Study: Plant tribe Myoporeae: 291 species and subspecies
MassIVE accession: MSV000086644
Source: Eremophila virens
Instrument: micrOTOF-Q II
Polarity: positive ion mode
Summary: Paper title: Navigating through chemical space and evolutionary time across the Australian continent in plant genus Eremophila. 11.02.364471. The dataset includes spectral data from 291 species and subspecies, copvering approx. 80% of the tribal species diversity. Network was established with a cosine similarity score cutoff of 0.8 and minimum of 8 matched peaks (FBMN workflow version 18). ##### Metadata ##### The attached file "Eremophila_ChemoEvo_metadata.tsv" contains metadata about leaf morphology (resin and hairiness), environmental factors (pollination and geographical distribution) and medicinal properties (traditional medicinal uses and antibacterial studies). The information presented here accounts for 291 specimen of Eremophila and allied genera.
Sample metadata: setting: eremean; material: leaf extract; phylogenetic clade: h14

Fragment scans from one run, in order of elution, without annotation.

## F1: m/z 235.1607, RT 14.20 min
strong (>30%): 151.077 137.061
medium (5-30%): 199.154 161.137 159.117 152.080 149.135 145.100 138.063 133.105 123.121 123.082 109.104 109.061 107.083 105.069 95.083 83.049 81.070 79.049 77.037 69.072

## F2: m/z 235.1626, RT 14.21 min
strong (>30%): 151.076 137.059
medium (5-30%): 189.165 152.078 138.061 133.063 123.082 121.099 109.062 107.091 105.070 95.088 81.071 79.054 71.064
weak (<5%): 143.079 139.103 135.113 119.086 117.065 93.066 69.070

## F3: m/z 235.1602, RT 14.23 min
strong (>30%): 151.075 137.060
medium (5-30%): 159.115 152.076 138.065 133.087 133.060 123.079 121.100 109.066 108.056 105.067 95.086 81.069 79.054 77.039
weak (<5%): 199.154 147.116 108.084 69.070 67.055

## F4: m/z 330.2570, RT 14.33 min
strong (>30%): 155.108 127.110 81.070
medium (5-30%): 173.114 156.108 141.126 128.116 123.117 110.102 109.101 97.101 95.087 83.086 67.054
weak (<5%): 261.108 243.109 231.100 187.078 177.063 85.064 84.095 81.101

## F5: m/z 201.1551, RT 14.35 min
strong (>30%): 145.103
medium (5-30%): 159.118 146.106 144.091 143.086 142.079 131.086 130.078 119.084 117.071 106.072 105.071 91.058
weak (<5%): 129.068 128.060

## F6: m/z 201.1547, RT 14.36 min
strong (>30%): 145.101 105.070
medium (5-30%): 159.115 146.108 144.095 143.087 131.087 130.077 129.070 128.060 117.071 91.058
weak (<5%): 170.122 157.101 155.077 132.089 119.084 115.052 106.074 67.059

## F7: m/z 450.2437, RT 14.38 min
strong (>30%): 295.170 225.128
medium (5-30%): 433.222 415.210 373.206 355.189 313.182 296.169 277.162 268.183 267.172 253.159 253.121 243.101 241.113 239.106 226.129 205.081 203.068 191.067 109.101 95.085

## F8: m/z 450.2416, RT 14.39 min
strong (>30%): 355.190 295.168 267.173 225.126
medium (5-30%): 434.219 433.218 415.220 373.196 356.200 313.183 296.174 277.157 257.121 253.151 253.115 239.104 231.107 205.088 191.078 183.087 109.100 95.085

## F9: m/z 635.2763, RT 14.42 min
strong (>30%): 331.195 287.092
medium (5-30%): 350.201 349.203 332.193 314.160 313.174 289.092 288.097
weak (<5%): 123.115

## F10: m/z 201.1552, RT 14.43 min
strong (>30%): 145.101 105.070
medium (5-30%): 159.117 146.105 143.085 131.086 130.078 129.069 119.084 117.071 91.053
weak (<5%): 160.117 157.100 147.114 144.094 133.108 128.062 118.072 116.060 115.050 106.080 81.067

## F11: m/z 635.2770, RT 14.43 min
strong (>30%): 287.092
medium (5-30%): 350.216 349.198 331.189 313.178 289.097 288.098
weak (<5%): 430.693 311.153 271.131 193.057

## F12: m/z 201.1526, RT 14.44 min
strong (>30%): 145.101 105.070
medium (5-30%): 159.117 146.104 144.092 143.087 131.085 130.077 119.084 117.070 91.054
weak (<5%): 157.108 147.115 133.098 103.053 81.071

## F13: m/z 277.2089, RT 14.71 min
strong (>30%): 135.115 121.101 107.085 95.088 93.069 81.069 79.053
medium (5-30%): 189.151 171.117 161.163 149.134 133.102 131.081 120.084 119.086 117.073 105.070 94.071 91.053 83.084 77.038 67.054

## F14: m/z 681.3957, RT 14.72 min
strong (>30%): 664.400 663.391 349.204 331.192
medium (5-30%): 665.410 646.375 645.427 645.375 350.202 332.188 316.241 315.194 314.235 314.176 313.186 298.199 297.187 275.131 257.118 255.203 205.081 191.070

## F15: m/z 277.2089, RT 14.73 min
strong (>30%): 121.100 107.085 93.070 79.054
medium (5-30%): 149.132 147.121 135.117 133.101 131.083 109.101 105.070 97.066 95.085 91.054 83.084 81.069 77.038 69.070 67.053
weak (<5%): 97.109 94.075 80.057

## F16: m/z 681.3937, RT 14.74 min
strong (>30%): 664.394 663.395 331.189 313.179 297.185
medium (5-30%): 665.399 646.442 645.393 627.365 350.198 349.201 332.192 316.199 315.198 298.191 275.126 245.116 227.141 205.085 203.077 191.067
weak (<5%): 259.125

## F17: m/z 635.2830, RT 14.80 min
strong (>30%): 331.187 287.091
medium (5-30%): 350.341 349.206 313.188 288.098 167.035
weak (<5%): 349.315 332.198 287.234

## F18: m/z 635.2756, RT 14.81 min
strong (>30%): 287.093
medium (5-30%): 349.203 332.199 331.260 331.186 313.176 288.097 285.171 271.128 167.036

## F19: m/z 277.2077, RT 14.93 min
strong (>30%): 107.085 93.070 79.054
medium (5-30%): 149.132 135.116 133.096 121.102 117.069 106.073 105.071 95.085 94.073 91.055 83.084 81.069 77.037 69.069 67.054
weak (<5%): 147.113 136.117 109.102 85.063

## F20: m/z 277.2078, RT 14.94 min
strong (>30%): 121.101 107.086 93.070 91.054 79.054
medium (5-30%): 149.131 135.115 133.100 119.087 109.102 105.069 105.044 95.086 94.074 83.084 81.069 80.057 77.038 69.070 67.054
weak (<5%): 147.119 97.095

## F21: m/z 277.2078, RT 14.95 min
strong (>30%): 107.086 93.069 79.053
medium (5-30%): 149.133 135.118 133.103 121.100 119.088 109.100 105.070 95.085 95.045 94.071 91.055 81.069 77.037 69.068 67.052
weak (<5%): 161.126 123.114 122.105 83.087

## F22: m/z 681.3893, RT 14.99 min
strong (>30%): 664.396 663.391 349.200 331.191 313.180
medium (5-30%): 665.389 663.586 647.432 646.494 646.402 645.375 627.396 350.205 332.198 316.201 315.197 314.198 297.185 275.123 259.149 205.089 191.071

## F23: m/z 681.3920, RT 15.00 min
strong (>30%): 664.392 663.386 349.198 331.190 313.180
medium (5-30%): 665.486 665.401 646.378 645.384 628.365 627.353 350.239 332.194 315.196 314.185 297.187 269.190 257.118 241.124 203.070 192.076 191.073

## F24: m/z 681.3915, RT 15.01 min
strong (>30%): 664.400 663.391 645.380 349.201 331.192 315.195 313.176
medium (5-30%): 665.456 665.399 646.385 627.367 350.207 332.189 314.184 297.185 275.127 255.163 245.126 217.086 205.083 203.064 191.076

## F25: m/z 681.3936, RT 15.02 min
strong (>30%): 664.392 663.386 349.203 331.192 313.182
medium (5-30%): 665.382 664.548 646.380 645.376 627.365 350.205 332.192 316.185 315.194 298.191 297.183 269.189 245.114 241.128 205.085 191.069 189.053

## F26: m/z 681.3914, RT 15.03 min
strong (>30%): 664.391 663.391 331.191 313.178
medium (5-30%): 665.383 646.393 645.480 645.384 627.384 350.201 349.198 332.193 316.200 315.192 314.184 298.186 297.185 269.191 255.173 231.105 205.089 191.072

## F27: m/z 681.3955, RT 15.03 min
strong (>30%): 664.391 663.390 349.203 331.189 315.195 313.182 297.184
medium (5-30%): 665.382 664.537 664.469 646.382 645.381 350.200 332.187 316.201 314.178 298.186 257.114 229.121 203.068 191.069 189.053

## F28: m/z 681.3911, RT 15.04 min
strong (>30%): 664.390 663.389 331.191 313.179
medium (5-30%): 665.387 646.386 645.494 645.380 609.350 350.207 349.204 332.193 315.199 314.181 298.183 297.187 269.181 213.130 205.079 203.068 191.066
weak (<5%): 255.171

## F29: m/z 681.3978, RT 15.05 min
strong (>30%): 664.394 663.388 331.191
medium (5-30%): 665.412 646.391 645.471 645.387 350.207 349.201 332.191 316.195 315.203 314.196 313.179 298.190 297.189 275.130 257.114 229.119 227.143 205.086 191.068

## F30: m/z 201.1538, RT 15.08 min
strong (>30%): 159.115 145.100 105.071
medium (5-30%): 155.981 146.103 144.096 143.088 132.087 131.085 130.076 129.072 117.069 95.088 93.089 91.055
weak (<5%): 93.068
